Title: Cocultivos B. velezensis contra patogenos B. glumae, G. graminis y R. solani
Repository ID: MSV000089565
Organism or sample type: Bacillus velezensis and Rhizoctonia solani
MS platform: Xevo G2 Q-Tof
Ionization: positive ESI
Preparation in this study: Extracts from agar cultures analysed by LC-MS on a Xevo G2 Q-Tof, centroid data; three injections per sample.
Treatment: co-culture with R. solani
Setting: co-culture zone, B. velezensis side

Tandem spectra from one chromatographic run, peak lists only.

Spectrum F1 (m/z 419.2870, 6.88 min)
91.0573;999 / 419.2854;483 / 184.9534;138 / 121.0139;113 / 92.0576;76 / 171.0671;48 / 195.0216;46

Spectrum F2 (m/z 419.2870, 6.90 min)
91.0571;999 / 419.2842;524 / 184.9538;133 / 256.0294;58 / 92.0631;49

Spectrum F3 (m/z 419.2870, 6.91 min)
91.0576;999 / 419.2841;750 / 184.9531;211 / 92.0576;66 / 256.0246;51 / 121.0133;50 / 380.0505;47 / 251.2366;43 / 171.0652;40

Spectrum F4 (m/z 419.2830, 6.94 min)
419.2852;999 / 91.0580;173 / 184.9529;66 / 293.1416;57 / 155.0692;27 / 333.1790;25 / 185.9605;16 / 256.0200;14 / 171.0689;12 / 142.0618;11 / 92.0595;10 / 315.8260;10 / 112.0494;9 / 121.0124;9 / 192.0810;8 / 91.0845;8

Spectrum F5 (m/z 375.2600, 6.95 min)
375.2598;999 / 249.1171;102 / 129.0539;78 / 289.1494;77 / 159.0479;67 / 204.1088;57 / 185.1000;55 / 205.8753;50 / 95.0849;43 / 257.0938;42 / 123.0475;41 / 174.0557;39 / 143.0918;38 / 178.9657;38 / 97.0651;35 / 326.9650;35 / 356.8663;35 / 281.7545;34 / 287.9228;34 / 83.0557;32 / 163.0881;31 / 213.1311;31 / 329.1397;31

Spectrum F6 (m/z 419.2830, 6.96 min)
419.2857;999 / 91.0548;107 / 293.1447;31 / 142.0579;28 / 333.1796;26 / 374.2906;25 / 112.0526;16 / 111.0458;16 / 83.0163;14 / 380.0589;11 / 171.0658;11 / 411.3480;11 / 347.1978;10 / 294.1497;10 / 188.0793;9 / 184.9541;9 / 413.2511;8 / 127.0308;8 / 334.1793;8 / 256.0162;6 / 155.0037;6 / 196.1339;6 / 179.1235;5 / 182.1099;5 / 202.9754;5 / 193.0897;5

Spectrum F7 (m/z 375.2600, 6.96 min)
375.2569;999 / 249.1149;138 / 149.0232;93 / 339.8648;73 / 105.0731;62 / 185.1016;62 / 339.2079;40 / 171.0875;39 / 127.0395;38 / 95.0931;37 / 316.1044;35 / 234.1105;33 / 248.1021;33 / 356.2083;33 / 223.1536;32 / 147.0819;30 / 98.0380;29 / 128.0627;29 / 172.0837;29 / 277.8631;29 / 282.1207;28 / 143.0726;27 / 230.2587;27 / 255.1982;27 / 287.1971;27 / 289.1549;27

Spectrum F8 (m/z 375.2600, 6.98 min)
375.2563;999 / 249.1151;102 / 289.1407;35 / 171.1067;30 / 208.1247;24 / 133.1035;20 / 369.8831;20 / 221.0867;19 / 157.0764;18 / 227.1479;18 / 258.8658;18 / 289.8436;17 / 185.0969;16 / 216.0946;16 / 217.9988;15 / 288.1872;15 / 357.2085;15 / 105.0692;14 / 250.1299;14

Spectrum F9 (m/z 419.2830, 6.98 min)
419.2866;999 / 293.1434;103 / 91.0573;68 / 142.0630;22 / 333.1816;22 / 171.0643;17 / 112.0534;16 / 156.0830;10 / 347.1882;10 / 139.0826;8 / 171.0752;8 / 195.1193;7 / 198.1401;7 / 97.0336;7 / 98.9865;7 / 83.0129;7 / 99.0339;7 / 123.0895;6 / 373.1082;6 / 120.0797;6 / 184.9478;6 / 184.9983;6 / 374.3189;6 / 110.0383;6 / 185.0876;6 / 288.0012;6 / 127.0425;5 / 277.0148;5 / 65.0406;5 / 136.9713;5 / 278.8505;5 / 295.1541;5 / 354.1192;5

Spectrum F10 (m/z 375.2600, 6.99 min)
375.2558;999 / 249.1167;121 / 234.8233;93 / 127.0390;46 / 149.0271;33 / 178.0910;32 / 291.0097;29 / 307.0994;27 / 111.0430;25 / 155.0772;25 / 160.1199;25 / 184.0046;24 / 98.0363;23 / 213.1276;22 / 255.1188;21 / 303.1577;21

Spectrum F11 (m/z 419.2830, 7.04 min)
419.2851;999 / 293.1430;106 / 107.0947;67 / 318.3205;65 / 91.0586;60 / 169.1075;55 / 256.0207;53 / 151.1120;41 / 158.9150;37 / 318.8470;37 / 143.0690;35 / 149.0567;35 / 300.0545;35 / 391.3135;35 / 113.0587;34 / 139.0485;33 / 157.1024;33 / 375.3090;32 / 376.3171;32 / 136.0696;31 / 171.0658;31 / 207.0156;31 / 155.0754;29 / 141.0730;28 / 91.0507;27 / 111.0468;27 / 169.9867;27 / 171.0794;27 / 193.0546;27 / 374.3140;26

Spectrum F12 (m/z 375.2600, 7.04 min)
375.2568;999 / 249.1096;167 / 170.9760;99 / 116.0540;59 / 269.9951;56 / 284.2626;52 / 135.0504;50 / 328.2455;49 / 345.2177;48 / 227.8865;45 / 268.2758;45 / 250.1265;40 / 150.0528;36 / 188.0748;36 / 254.9681;36 / 336.8710;35 / 336.2076;33 / 276.1416;32 / 351.9365;32

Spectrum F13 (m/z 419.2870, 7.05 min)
419.2831;999 / 374.3091;154 / 375.3046;122 / 293.1350;99 / 293.1497;43 / 127.0407;38 / 165.0797;36 / 181.1059;35 / 125.1124;33 / 91.0565;32 / 120.0876;31 / 92.0637;29 / 250.1843;29 / 390.2137;29 / 131.0838;28 / 203.0452;28 / 220.0136;28 / 294.1461;28

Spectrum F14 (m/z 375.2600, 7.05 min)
375.2591;999 / 250.1205;129 / 289.1406;94 / 95.0859;75 / 202.9725;65 / 68.0302;58 / 185.1367;54 / 88.0220;52 / 333.1685;52 / 160.1150;48 / 327.0409;48 / 111.0403;46 / 137.9352;46 / 142.0780;46 / 148.0287;46 / 177.1407;46

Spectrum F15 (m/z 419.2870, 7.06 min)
419.2873;999 / 293.1472;97 / 77.0441;87 / 88.0784;69 / 239.1886;63 / 221.8215;52 / 105.0733;48 / 164.1426;48 / 229.0399;48 / 199.1513;46 / 228.8940;45 / 294.1422;45 / 361.2072;45 / 375.2092;45 / 148.0835;43 / 160.1136;43 / 262.1210;43 / 281.2186;43 / 91.0535;41 / 142.0662;41 / 298.3112;41 / 374.3015;41

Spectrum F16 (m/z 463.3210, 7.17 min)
105.0738;999 / 93.0739;985 / 133.1057;677 / 91.0548;617 / 131.0887;603 / 145.1010;547 / 169.1051;518 / 119.0886;516 / 143.0891;506 / 95.0879;489 / 157.1053;418 / 195.1190;414 / 129.0772;396 / 79.0570;391 / 171.1199;361 / 185.1356;357 / 121.1047;351 / 183.1234;326 / 307.2364;306 / 159.1211;302 / 197.1378;298 / 182.1137;288 / 147.1223;257 / 193.1032;255 / 155.0881;241 / 198.1409;237 / 199.1472;222 / 107.0904;196 / 107.0519;190 / 81.0723;184 / 249.1813;184 / 305.2274;175 / 211.1626;173 / 224.1403;173 / 116.0596;171 / 142.0786;171

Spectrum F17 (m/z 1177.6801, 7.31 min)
1177.6808;999 / 1080.5757;10 / 1176.0603;8 / 750.7399;8 / 567.3022;6 / 727.4328;6 / 141.0854;6 / 655.3566;5

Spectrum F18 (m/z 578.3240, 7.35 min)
105.0731;999 / 435.2219;369 / 331.1836;300 / 170.0846;265 / 258.1560;227 / 287.1579;200 / 413.1188;196 / 507.2823;175 / 567.3154;167 / 214.1182;161 / 463.2662;142 / 186.0882;123 / 155.0724;108 / 419.2211;106 / 127.0413;102 / 303.1484;98 / 479.2527;94 / 156.0750;81 / 477.2753;79 / 79.0535;73 / 229.0969;71 / 183.1982;69 / 481.3264;67 / 392.2004;65 / 428.2255;63 / 133.0908;60 / 257.1427;60 / 375.1980;60 / 420.2221;60 / 217.1343;58 / 301.2696;58 / 128.0435;56 / 142.0751;56 / 428.2074;56 / 183.1538;54 / 200.0976;54

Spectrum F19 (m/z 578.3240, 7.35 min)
105.0732;999 / 419.2238;339 / 287.1484;309 / 243.1270;279 / 331.1812;265 / 578.3273;259 / 559.3584;194 / 184.1137;191 / 479.2521;158 / 419.2789;153 / 199.1023;147 / 413.1969;139 / 106.0784;131 / 315.1917;126 / 236.1613;109 / 542.4047;101 / 309.1542;96 / 500.2748;96 / 567.3370;90 / 156.1204;87 / 389.2134;87 / 271.1594;85 / 420.2286;85 / 131.0954;82 / 507.4577;82 / 156.0742;79 / 171.0670;79 / 391.1893;79 / 128.0681;76 / 154.1017;76 / 435.2484;76 / 140.0785;74 / 174.1163;74 / 337.1655;74 / 347.1846;74 / 508.3069;74

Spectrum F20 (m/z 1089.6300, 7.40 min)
1089.6256;999 / 639.3666;7

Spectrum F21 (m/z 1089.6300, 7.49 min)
1089.6284;999 / 639.3745;9 / 551.3156;6 / 463.2542;5

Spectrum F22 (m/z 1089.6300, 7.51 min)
1089.6283;999 / 655.3627;7 / 639.3600;5

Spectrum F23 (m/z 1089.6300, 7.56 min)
1089.6301;999 / 287.1509;8 / 655.3667;6 / 199.0986;5

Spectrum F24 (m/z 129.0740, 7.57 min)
127.0573;999 / 102.0499;566 / 77.0430;225 / 91.0576;181 / 126.0508;176 / 78.0495;116 / 103.0550;94 / 75.0273;71 / 124.9707;71 / 76.0345;50 / 98.9714;41

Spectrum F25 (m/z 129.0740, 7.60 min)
127.0572;999 / 102.0487;586 / 126.0535;112 / 77.0403;99 / 91.0603;68

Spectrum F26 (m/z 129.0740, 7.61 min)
127.0591;999 / 78.0465;413 / 102.0518;404 / 129.0710;330 / 103.0510;133 / 126.0487;121 / 77.0405;116 / 100.0322;99 / 101.0442;95 / 116.0603;81 / 127.0800;50 / 115.0538;45 / 126.0631;43 / 126.9649;41

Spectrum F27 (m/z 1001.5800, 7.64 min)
1001.5763;999 / 551.3156;11 / 463.2576;10 / 375.2066;10 / 271.1551;9 / 287.1500;9 / 419.2300;8 / 567.3049;8 / 199.0979;6 / 200.1075;5 / 479.2521;5

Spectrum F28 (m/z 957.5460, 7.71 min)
957.5479;999 / 419.2341;15 / 507.2859;14 / 243.1249;12 / 523.2776;11 / 287.1506;11 / 331.1830;8 / 199.0984;7 / 200.1058;6 / 271.1534;6 / 214.1234;6 / 215.0939;6 / 155.0719;5 / 435.2255;5 / 391.2042;5

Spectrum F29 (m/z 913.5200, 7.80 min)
913.5214;999 / 463.2596;19 / 287.1509;16 / 375.2010;15 / 199.0978;14 / 479.2502;10 / 331.1779;10 / 200.1057;9 / 214.1231;9 / 243.1281;8 / 435.2275;8 / 155.0703;7 / 184.1098;7 / 271.1581;7 / 186.0884;7 / 391.2029;7 / 315.1793;6 / 111.0468;5

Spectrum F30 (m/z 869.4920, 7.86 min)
869.4946;999 / 243.1259;25 / 419.2323;23 / 331.1772;20 / 199.0993;15 / 435.2261;14 / 155.0718;13 / 214.1228;12 / 287.1471;10 / 215.0968;9 / 259.1192;8 / 271.1575;8 / 391.2002;8 / 184.1097;8 / 183.1040;8 / 347.1743;8 / 186.0895;8 / 200.1030;7 / 171.0687;6 / 170.0953;6
